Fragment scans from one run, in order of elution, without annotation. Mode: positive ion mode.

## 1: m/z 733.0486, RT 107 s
115.0345 20
131.0016 27
149.0142 22
377.0143 35
386.0182 7
622.0303 66
623.0268 23
644.0084 100
645.0119 18

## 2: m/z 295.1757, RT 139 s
85.0625 5
91.0545 6
97.0730 6
102.0922 5
133.0773 9
136.0754 20
145.0504 9
147.0421 7
150.0777 22
151.0393 100
152.0428 6
158.9273 4
162.0719 6
179.1158 6
195.1133 12
197.1294 18
202.1089 9
221.1305 6
222.1124 22
249.0910 4

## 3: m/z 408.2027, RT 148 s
85.0283 6
107.0480 4
123.0434 4
125.0981 4
130.0889 3
144.1051 3
147.0430 11
149.0582 4
161.0614 4
163.0754 26
164.0789 3
165.0535 3
185.0122 4
189.0910 6
199.0282 6
217.0395 5
227.1283 11
271.0982 3
299.1298 4
307.1210 5
349.1831 100
350.1853 17

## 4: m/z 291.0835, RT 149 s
81.0719 8
119.0503 7
120.9955 4
121.0297 19
123.0130 5
123.0432 14
123.1153 5
139.0392 100
140.0462 6
141.0217 8
144.0855 4
145.0489 13
146.0252 5
163.0352 5
167.0013 9
199.0289 7
202.1075 12
203.0239 7
205.0179 5
217.0361 13
235.0442 5

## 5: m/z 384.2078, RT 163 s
73.0298 7
80.0565 2
87.0447 2
89.0611 27
102.0689 8
111.0430 1
124.0822 3
133.0873 20
134.0912 1
145.0170 2
177.1137 6
189.0469 2
207.0570 2
233.0719 4
234.0747 1
251.0833 2
277.0982 2
359.6897 2
381.1986 2
381.6991 5
382.2017 2
384.2079 100

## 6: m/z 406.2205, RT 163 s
73.0295 1
80.0551 1
89.0609 7
102.0689 1
124.0809 1
133.0872 11
145.0168 1
177.1132 3
189.0455 1
207.0551 1
218.1021 1
221.1411 1
233.0718 3
251.0815 1
277.0992 2
321.1247 1
381.1967 1
381.6998 1
403.2127 4
403.7137 6
404.2138 1
406.2202 100

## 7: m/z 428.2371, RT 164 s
89.0617 3
133.0885 3
144.0793 1
145.0203 1
177.1155 2
189.0469 1
196.0889 1
207.0568 1
218.1031 1
233.0738 2
240.1154 1
251.0852 1
277.1009 2
403.2147 1
403.7169 1
425.2279 5
425.7301 4
426.2286 2
428.2371 100

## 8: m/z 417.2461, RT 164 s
73.0297 4
87.0450 6
89.0614 100
90.0646 6
102.0686 3
131.0717 5
133.0878 92
134.0912 8
144.0791 15
166.0915 5
177.1151 54
178.1184 5
180.1048 5
199.0978 4
221.1421 11
261.1372 4
287.1534 5
303.1454 3
331.1782 5
347.1729 4
375.2049 6
391.1988 6

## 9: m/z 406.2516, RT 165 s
73.0299 26
80.0563 11
87.0455 11
89.0615 100
90.0647 3
102.0692 28
111.0773 2
124.0823 11
131.0727 3
133.0879 60
134.0921 3
146.0958 2
155.0990 2
177.1146 17
189.0473 3
207.0598 2
233.0744 4
251.0840 2
277.1017 4
403.2151 7
403.7154 10
404.2155 4

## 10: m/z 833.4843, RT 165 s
833.4836 100

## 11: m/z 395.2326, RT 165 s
87.0458 10
89.0621 100
117.0899 9
131.0045 9
132.0775 9
133.0888 100
161.0600 9
177.1143 29
178.0503 10
199.1846 9
202.1127 20
207.0607 9
217.1064 10
221.1418 13
231.1436 13
235.0900 8
236.1437 8
257.1314 28
258.1396 14
271.1241 17
272.1335 19
393.2130 16

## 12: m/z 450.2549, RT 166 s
73.0309 2
80.0564 1
87.0470 1
89.0623 8
90.0657 1
102.0705 2
124.0839 2
133.0891 8
134.0929 1
144.0811 1
177.1166 3
189.0487 1
196.0908 1
233.0759 1
251.0865 1
277.1044 1
425.2325 1
425.7345 1
447.2455 5
447.7479 3
448.2466 1
450.2541 100

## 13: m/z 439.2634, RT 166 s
73.0304 3
87.0463 8
89.0622 88
90.0666 4
124.0833 5
131.0746 5
133.0892 100
134.0922 6
144.0803 20
166.0946 6
175.1014 4
177.1164 48
178.1203 4
221.1436 14
287.1559 4
331.1820 4
349.1920 3
375.2071 5
391.2021 5
419.2350 4
435.2292 6
437.2445 5

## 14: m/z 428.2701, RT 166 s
73.0308 26
80.0569 17
87.0464 15
89.0622 100
90.0674 4
102.0704 32
121.0318 5
124.0828 18
131.0745 4
133.0892 80
134.0923 9
147.0466 6
155.1038 4
177.1162 24
189.0512 4
233.0759 9
240.1167 4
277.1014 9
304.1262 4
425.2321 7
425.7364 10
426.2262 5

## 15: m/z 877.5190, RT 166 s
133.0897 1
177.1155 1
186.0826 1
877.5178 100

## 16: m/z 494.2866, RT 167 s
89.0633 2
133.0907 3
144.0818 1
177.1181 2
491.2783 3
491.7798 2
492.2809 1
494.2868 100

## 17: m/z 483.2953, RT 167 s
87.0474 9
89.0631 89
131.0748 7
133.0907 100
134.0949 8
144.0815 22
166.0960 11
177.1182 61
178.1217 7
188.1086 4
199.1012 5
221.1457 13
265.1733 5
287.1567 5
331.1846 5
375.2121 4
391.2070 4
419.2408 6
435.2346 5
463.2664 5
479.2633 5
481.2773 6

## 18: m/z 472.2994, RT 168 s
73.0313 19
80.0579 19
87.0480 13
89.0635 100
90.0667 6
102.0713 30
115.0784 3
124.0852 19
131.0742 3
133.0909 92
134.0939 7
144.0826 4
146.0989 6
166.0932 3
177.1188 27
196.0933 4
221.1457 5
233.0791 6
345.1859 4
469.2654 17
469.7658 17
470.2637 8

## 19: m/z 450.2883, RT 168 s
73.0314 33
80.0578 28
87.0475 21
89.0624 87
102.0716 41
120.0830 12
124.0859 14
133.0908 100
136.0808 18
137.0656 17
147.0499 60
177.1192 24
269.1161 44
270.1183 19
343.1663 20
353.1993 54
354.2064 14
393.2213 12
447.2522 24
447.7505 17
448.1938 14
448.2461 16

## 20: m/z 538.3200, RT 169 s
89.0641 2
133.0922 2
144.0833 1
177.1204 1
535.3116 2
535.8140 2
536.3140 1
538.3204 100

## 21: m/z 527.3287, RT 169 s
87.0478 5
89.0642 75
124.0872 4
131.0763 7
133.0920 100
134.0961 8
144.0836 34
166.0978 12
177.1204 59
178.1237 6
188.1123 5
199.1042 4
221.1489 15
331.1870 4
375.2158 5
391.2115 4
393.2265 4
419.2429 4
435.2383 4
479.2673 4
523.2983 5
525.3099 6

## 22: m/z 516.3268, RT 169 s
73.0322 16
80.0586 15
87.0489 13
89.0639 90
90.0677 5
102.0725 21
124.0864 27
131.0765 5
133.0922 100
134.0957 6
144.0835 6
146.1010 7
155.1059 7
177.1201 35
221.1487 5
513.2981 20
513.7986 13
514.2986 6

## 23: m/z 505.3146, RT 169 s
87.0494 6
89.0640 79
90.0687 6
133.0924 100
134.0960 11
144.0834 38
166.0983 12
177.1200 60
178.1253 5
188.1099 5
221.1515 13
287.1630 5
305.1736 5
375.2162 5
382.2768 7
391.2134 6
393.2256 10
437.2531 10
463.2682 6
479.2704 7
481.2852 8
503.2889 19

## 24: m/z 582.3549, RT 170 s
89.0653 1
133.0933 2
144.0848 1
177.1220 1
579.3457 2
579.8483 1
580.3487 1
582.3548 100

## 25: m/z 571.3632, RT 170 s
87.0494 5
89.0652 67
90.0683 4
131.0781 6
133.0936 100
134.0972 7
144.0849 43
166.0995 20
177.1224 59
178.1253 5
188.1136 8
199.1053 4
221.1509 17
265.1802 5
287.1629 4
331.1906 4
435.2435 4
479.2746 5
507.3051 4
523.3038 4
538.3275 6
569.3480 6

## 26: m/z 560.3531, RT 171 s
73.0331 12
80.0593 10
87.0495 13
89.0652 78
102.0733 29
124.0880 23
131.0783 5
133.0934 100
134.0968 7
144.0852 5
146.1025 8
155.1078 10
177.1224 36
221.1503 6
557.3329 19
557.8327 12
558.3350 6

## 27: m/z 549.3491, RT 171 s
87.0495 6
89.0652 74
131.0771 7
133.0934 100
144.0852 43
166.0990 17
177.1221 57
178.1256 6
188.1146 7
199.1051 6
221.1509 15
265.1799 5
349.2032 5
375.2204 7
393.2303 6
419.2497 5
437.2590 6
516.3113 5
523.3025 5
525.3203 7
547.3224 22
547.6550 13

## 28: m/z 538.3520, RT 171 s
73.0332 13
80.0597 14
87.0497 14
89.0653 97
102.0738 25
124.0877 25
133.0935 100
134.0958 8
137.0687 5
144.0849 7
146.1009 8
155.1092 9
177.1218 33
221.1525 5
393.2326 4
423.2426 6
437.2637 6
481.2937 5
525.3203 4
535.3148 11
535.8163 9
536.3279 5

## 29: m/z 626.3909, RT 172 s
89.0665 2
124.0891 1
133.0951 4
144.0868 1
166.1012 1
177.1243 2
623.0736 2
623.3821 2
623.8835 1
624.0762 1
624.3867 1
626.3909 100

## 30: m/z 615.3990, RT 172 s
87.0502 6
89.0664 59
90.0703 3
102.0752 5
122.0722 3
131.0791 5
133.0951 100
134.0985 6
144.0868 46
166.1012 25
177.1246 57
178.1271 6
188.1160 9
210.1303 4
221.1529 17
265.1816 5
435.2507 4
523.3080 3
582.3602 7
582.8637 4
612.3693 5
613.3829 8

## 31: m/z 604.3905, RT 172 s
73.0340 8
80.0604 11
87.0503 11
89.0662 67
102.0748 24
111.0803 4
124.0892 27
131.0793 5
133.0951 100
134.0986 6
144.0863 8
146.1038 9
155.1094 12
166.1009 5
177.1243 35
221.1531 7
601.3677 17
601.8677 10
602.3688 6

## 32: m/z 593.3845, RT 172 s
87.0501 7
89.0662 75
102.0747 5
122.0707 5
131.0789 5
133.0951 100
134.0994 7
144.0872 48
166.1015 21
177.1242 68
178.1274 6
188.1164 12
221.1532 21
265.1828 5
287.1641 5
343.1898 8
347.1891 5
437.2626 5
569.3518 6
590.3646 6
591.3566 12
591.6887 9

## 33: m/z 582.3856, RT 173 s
73.0340 14
80.0600 17
87.0505 13
89.0661 86
90.0689 6
102.0749 28
117.0995 5
124.0891 31
131.0788 5
133.0948 100
134.0979 6
144.0859 9
146.1031 12
155.1097 9
166.1015 5
177.1241 34
178.1282 4
221.1560 7
481.2937 3
579.3522 11
579.8538 6
580.3528 6

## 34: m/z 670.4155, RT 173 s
89.0653 4
102.0737 1
124.0879 1
133.0940 7
144.0856 1
155.1089 1
166.1001 1
177.1229 3
221.1516 1
667.4044 2
667.9064 1
668.4081 1
670.4141 100

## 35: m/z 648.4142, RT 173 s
73.0330 6
80.0597 7
87.0498 9
89.0654 61
102.0738 20
117.0980 4
124.0886 23
131.0779 6
133.0940 100
134.0972 7
144.0854 10
146.1025 9
155.1085 11
166.1001 7
177.1228 39
221.1515 7
645.3904 19
645.8923 11
646.3909 6

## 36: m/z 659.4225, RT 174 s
87.0500 8
89.0657 59
122.0710 4
124.0884 5
131.0789 4
133.0940 100
134.0971 8
144.0855 50
155.1084 5
166.0998 34
175.1066 5
177.1227 60
178.1260 6
188.1142 14
210.1289 5
221.1516 17
265.1812 5
375.2234 5
626.3854 7
655.8911 5
656.3928 7
657.4055 11

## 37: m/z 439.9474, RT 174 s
73.0337 28
80.0601 17
87.0501 13
89.0656 97
102.0740 18
124.0878 15
133.0934 100
134.0971 14
144.0850 21
146.1025 18
177.1227 46
189.0552 11
221.1528 12
233.0828 9
251.0961 12
277.1133 16
305.1774 12
349.2045 19
393.2347 25
437.2620 27
437.9215 32
438.2589 31

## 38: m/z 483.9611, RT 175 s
73.0312 16
80.0577 11
87.0472 12
89.0631 92
102.0713 23
124.0848 22
133.0903 100
134.0935 7
144.0810 20
146.0985 12
166.0948 9
177.1181 50
221.1452 12
233.0776 9
277.1049 7
305.1675 6
349.1943 11
393.2223 14
437.2498 16
481.2782 17
481.9398 49
482.2758 38

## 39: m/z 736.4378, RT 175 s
87.0474 1
89.0629 3
102.0713 1
124.0850 1
133.0903 6
134.0941 1
144.0815 1
146.0983 1
155.1044 1
166.0955 1
177.1178 3
188.1093 1
221.1454 1
733.4285 2
733.9304 2
734.4333 1
736.4372 100

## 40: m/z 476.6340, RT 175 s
73.0312 30
80.0578 18
87.0475 15
89.0631 95
90.0666 6
102.0711 32
111.0768 4
117.0947 4
124.0847 24
131.0750 6
133.0905 100
134.0940 7
144.0810 13
146.0990 7
152.0647 4
166.0948 6
174.0784 6
177.1176 39
178.1211 4
196.0934 4
221.1464 8
233.0773 4

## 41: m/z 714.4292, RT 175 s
80.0577 1
87.0474 1
89.0627 7
102.0715 2
124.0848 2
131.0741 1
133.0904 13
134.0940 1
144.0818 2
146.0992 1
155.1040 2
166.0952 1
175.1020 1
177.1176 5
188.1097 1
221.1452 1
711.4127 2
711.9180 2
712.4189 1
714.4236 100

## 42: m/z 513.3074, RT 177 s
73.0301 12
80.0561 12
87.0463 9
89.0617 79
102.0696 21
124.0833 26
131.0732 6
133.0884 100
134.0916 7
144.0794 24
146.0962 15
166.0929 9
177.1155 50
221.1422 12
233.0744 6
305.1618 5
349.1895 10
393.2162 14
437.2425 15
481.2701 14
511.2850 41
511.6188 30

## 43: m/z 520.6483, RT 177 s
73.0302 21
80.0562 15
87.0461 13
89.0618 79
90.0648 4
102.0696 30
111.0748 3
117.0928 3
124.0832 24
131.0719 5
133.0883 100
134.0918 7
144.0795 15
146.0963 7
155.1018 7
166.0932 9
175.0995 3
177.1153 38
178.1183 4
188.1068 6
221.1428 7
233.0735 2

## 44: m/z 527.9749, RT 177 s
73.0303 9
80.0565 9
87.0460 10
89.0617 76
102.0700 23
124.0829 25
131.0720 6
133.0884 100
134.0915 8
144.0797 26
146.0960 12
166.0933 13
177.1152 55
188.1061 6
221.1427 14
349.1900 9
393.2172 13
437.2436 14
481.2714 12
525.2967 12
525.9594 44
526.2947 32

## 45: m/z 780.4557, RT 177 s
80.0564 1
87.0458 1
89.0618 5
102.0697 1
124.0828 2
131.0721 1
133.0884 11
134.0918 1
144.0793 2
146.0959 1
155.1020 2
166.0933 1
175.1000 1
177.1152 5
188.1062 1
210.1203 1
221.1422 2
777.4435 2
777.9491 2
778.4522 1
778.9506 1
780.4530 100

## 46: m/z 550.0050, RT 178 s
73.0302 21
80.0562 16
87.0459 14
89.0614 85
90.0648 3
102.0694 28
111.0746 4
117.0930 3
124.0825 26
131.0717 6
133.0879 100
134.0914 7
144.0791 16
146.0960 9
155.1017 7
166.0925 10
175.0983 3
177.1149 40
178.1180 3
188.1060 5
210.1192 3
221.1418 8

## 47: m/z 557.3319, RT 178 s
73.0301 10
80.0562 8
87.0460 9
89.0613 69
102.0692 20
124.0824 22
131.0723 6
133.0879 100
134.0917 7
144.0793 29
146.0960 14
166.0925 16
177.1149 52
188.1059 6
221.1419 13
349.1880 7
393.2146 9
437.2420 10
481.2698 9
525.2955 10
555.3094 39
555.6437 30

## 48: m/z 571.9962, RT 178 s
73.0301 3
80.0561 3
87.0457 3
89.0615 28
102.0693 8
124.0826 9
133.0879 40
134.0915 3
144.0792 12
146.0959 5
166.0924 6
177.1147 20
221.1419 6
349.1893 3
393.2153 4
437.2426 4
481.2686 4
525.2961 4
569.3230 4
569.9851 14
570.3196 13
571.9910 100

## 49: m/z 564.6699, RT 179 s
73.0300 16
80.0561 13
87.0457 12
89.0614 77
90.0648 4
102.0693 33
111.0748 4
117.0928 4
124.0826 28
131.0720 6
133.0880 100
134.0914 7
144.0793 18
146.0958 10
155.1012 8
166.0922 10
175.0987 3
177.1149 42
178.1179 4
188.1055 5
221.1416 8
265.1686 3

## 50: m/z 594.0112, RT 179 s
73.0275 16
80.0536 14
87.0428 12
89.0584 73
90.0621 4
102.0659 28
111.0713 3
117.0888 4
124.0784 28
131.0674 6
133.0835 100
134.0870 7
144.0742 15
146.0909 10
155.0961 8
166.0869 11
175.0928 4
177.1088 38
178.1121 4
188.0996 6
221.1344 8
343.1598 4

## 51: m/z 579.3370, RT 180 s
73.0273 15
80.0534 16
87.0429 14
89.0584 81
90.0618 3
102.0659 32
111.0703 4
115.0726 3
117.0885 4
124.0781 32
131.0673 5
133.0833 100
134.0873 5
144.0744 15
146.0911 11
155.0958 9
166.0864 10
175.0927 3
177.1089 43
178.1112 3
188.0999 5
221.1346 7

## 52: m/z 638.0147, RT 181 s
73.0251 11
80.0507 11
87.0399 13
89.0554 67
90.0588 3
102.0624 28
111.0675 3
117.0848 4
124.0742 27
131.0633 6
133.0790 100
134.0823 7
144.0694 16
146.0862 12
155.0906 11
166.0815 12
175.0869 4
177.1028 42
178.1061 4
188.0934 7
210.1054 4
221.1265 9

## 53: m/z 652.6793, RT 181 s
73.0249 10
80.0508 9
87.0399 12
89.0554 58
90.0590 3
102.0624 26
117.0849 4
124.0741 29
131.0633 6
133.0790 100
134.0822 6
144.0693 18
146.0859 12
155.0910 11
166.0813 14
175.0867 5
177.1028 47
178.1064 4
188.0934 8
210.1048 5
221.1266 11
232.1168 4

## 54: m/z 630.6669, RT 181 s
73.0247 8
80.0505 7
87.0396 9
89.0555 63
102.0625 19
117.0846 7
124.0739 24
133.0789 100
144.0693 37
146.0862 14
166.0813 19
177.1029 48
188.0936 10
221.1265 15
349.1643 9
393.1888 7
437.2111 9
481.2367 9
569.2838 7
613.3049 7
628.6443 25
628.9786 20

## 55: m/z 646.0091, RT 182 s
73.0249 7
87.0395 10
89.0553 65
102.0625 20
124.0741 22
133.0791 100
134.0824 8
144.0693 31
146.0860 13
166.0811 21
177.1026 51
188.0930 9
221.1267 16
349.1653 6
393.1887 8
437.2135 9
481.2371 8
525.2587 7
613.3077 6
643.3177 20
643.6531 23
643.9893 14

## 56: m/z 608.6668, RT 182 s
73.0248 17
80.0505 18
87.0395 14
89.0553 73
102.0621 32
111.0680 4
117.0852 6
124.0746 32
131.0642 7
133.0791 100
134.0820 7
144.0681 12
146.0864 12
155.0908 13
166.0810 8
175.0858 5
177.1027 45
180.0940 4
188.0934 5
221.1268 6
233.0582 4
521.5035 4

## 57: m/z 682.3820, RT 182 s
73.0260 11
80.0518 10
87.0410 12
89.0564 66
90.0600 3
102.0636 26
117.0865 5
124.0759 28
131.0645 6
133.0805 100
134.0840 6
144.0711 17
146.0877 12
155.0926 11
166.0834 14
175.0890 4
177.1051 43
178.1087 4
188.0953 9
199.1168 3
210.1077 5
221.1295 10

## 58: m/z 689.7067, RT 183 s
73.0264 7
87.0408 8
89.0564 58
102.0635 17
124.0756 23
131.0647 6
133.0805 100
144.0712 38
146.0881 13
155.0933 6
166.0834 26
168.1000 7
177.1051 51
188.0954 12
210.1077 7
221.1295 16
393.1944 6
437.2177 7
613.3179 6
687.3524 29
687.6854 30
688.0200 19

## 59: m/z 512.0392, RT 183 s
73.0261 34
80.0516 22
87.0411 17
89.0564 95
90.0600 5
102.0638 34
111.0684 3
124.0754 30
131.0639 6
133.0806 100
134.0837 6
144.0712 11
146.0880 10
155.0922 5
166.0833 5
174.0657 4
177.1048 35
196.0783 5
221.1286 5
393.1953 4
437.2180 5
481.2406 5

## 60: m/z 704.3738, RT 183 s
80.0516 2
87.0408 3
89.0565 18
102.0638 5
124.0757 6
131.0648 2
133.0806 29
134.0842 2
144.0711 10
146.0877 4
166.0833 8
177.1050 18
188.0958 4
210.1080 2
221.1294 5
349.1691 2
437.2180 2
701.3654 2
702.0259 9
702.3606 9
702.6952 6
704.3671 100
